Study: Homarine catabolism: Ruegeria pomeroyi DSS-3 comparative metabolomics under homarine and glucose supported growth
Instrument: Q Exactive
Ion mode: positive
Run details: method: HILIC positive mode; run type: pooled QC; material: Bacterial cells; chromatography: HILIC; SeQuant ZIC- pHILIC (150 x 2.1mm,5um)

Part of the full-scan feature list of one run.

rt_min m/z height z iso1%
7.29 170.260 4.4e4 - -
7.29 97.076 1.3e5 - -
7.29 111.092 1.1e5 - -
7.29 225.198 6.8e4 - -
7.29 97.084 6.2e4 - -
7.29 138.055 4.4e4 - -
7.29 268.104 3.9e4 - -
7.29 233.915 3.1e4 - -
7.29 126.066 2.3e4 - -
7.29 144.065 2.0e4 - -
7.30 86.130 1.4e5 - -
7.31 138.046 3.9e4 - -
7.31 84.929 3.1e4 - -
7.31 128.076 1.9e4 - -
7.31 143.185 3.0e4 - -
7.31 197.041 3.0e4 - -
7.31 243.206 1.9e4 - -
7.32 64.030 3.4e4 - -
7.32 342.202 1.8e4 - -
7.32 151.061 6.2e4 - -
7.32 156.076 2.2e4 - -
7.32 166.086 1.8e4 - -
7.33 145.985 2.9e4 - -
7.33 445.164 2.2e4 - -
7.34 87.137 8.9e4 - -
7.34 175.101 6.8e4 - -
7.34 162.009 3.0e4 - -
7.34 227.065 2.7e4 - -
7.34 154.077 2.7e4 - -
7.34 155.081 1.9e4 - -
7.34 123.100 1.2e5 - -
7.34 265.136 4.0e4 - -
7.34 85.147 4.1e4 - -
7.34 112.076 2.2e4 - -
7.35 105.045 4.4e4 - -
7.35 73.040 2.3e4 - -
7.35 155.004 2.0e4 - -
7.36 69.045 3.0e4 - -
7.36 208.169 2.5e4 - -
7.36 280.097 2.2e4 - -
7.37 107.072 1.4e5 - -
7.37 235.080 3.7e4 - -
7.37 126.159 3.2e4 - -
7.37 113.054 2.0e4 - -
7.38 236.073 2.4e4 - -
7.38 169.072 1.9e4 - -
7.38 142.086 1.9e4 - -
7.38 259.147 1.8e4 - -
7.38 69.071 1.9e4 - -
7.39 107.072 1.3e5 - -
7.39 85.174 2.0e4 - -
7.39 142.080 3.8e4 - -
7.40 116.720 1.9e4 - -
7.40 202.211 2.8e4 - -
7.40 182.048 2.2e4 - -
7.40 454.382 2.7e4 - -
7.40 128.070 2.2e4 - -
7.40 164.136 1.7e4 - -
7.41 232.092 6.3e4 - -
7.41 228.091 4.7e4 - -
7.41 136.021 3.1e4 - -
7.41 279.159 2.8e4 - -
7.41 243.206 1.9e4 - -
7.42 175.108 2.5e4 - -
7.42 84.058 1.9e4 - -
7.42 235.093 4.1e4 - -
7.43 99.025 5.8e4 - -
7.43 80.050 5.2e4 - -
7.43 133.105 2.8e4 - -
7.43 220.111 1.9e4 - -
7.44 125.107 4.2e4 - -
7.44 99.038 5.6e4 - -
7.45 250.051 8.3e4 - -
7.45 234.092 5.7e4 - -
7.45 62.982 2.1e4 - -
7.45 116.045 5.3e4 - -
7.45 172.097 3.1e4 - -
7.45 158.075 2.9e4 - -
7.45 164.007 1.8e4 - -
7.46 329.279 2.5e4 - -
7.46 391.960 2.1e4 - -
7.47 97.084 1.4e5 - -
7.47 138.055 1.2e5 - -
7.47 103.087 1.2e5 - -
7.47 126.103 1.1e5 - -
7.47 268.104 9.9e4 - -
7.47 609.322 9.7e4 - -
7.47 98.072 8.7e4 - -
7.47 202.180 8.5e4 - -
7.47 109.076 8.4e4 - -
7.47 225.198 8.3e4 - -
7.47 127.087 7.3e4 - -
7.47 113.071 6.2e4 - -
7.47 140.082 5.9e4 - -
7.47 124.087 5.9e4 - -
7.47 126.066 4.4e4 - -
7.47 99.092 4.1e4 - -
7.47 111.055 4.0e4 - -
7.47 320.170 3.4e4 - -
7.47 120.081 3.0e4 - -
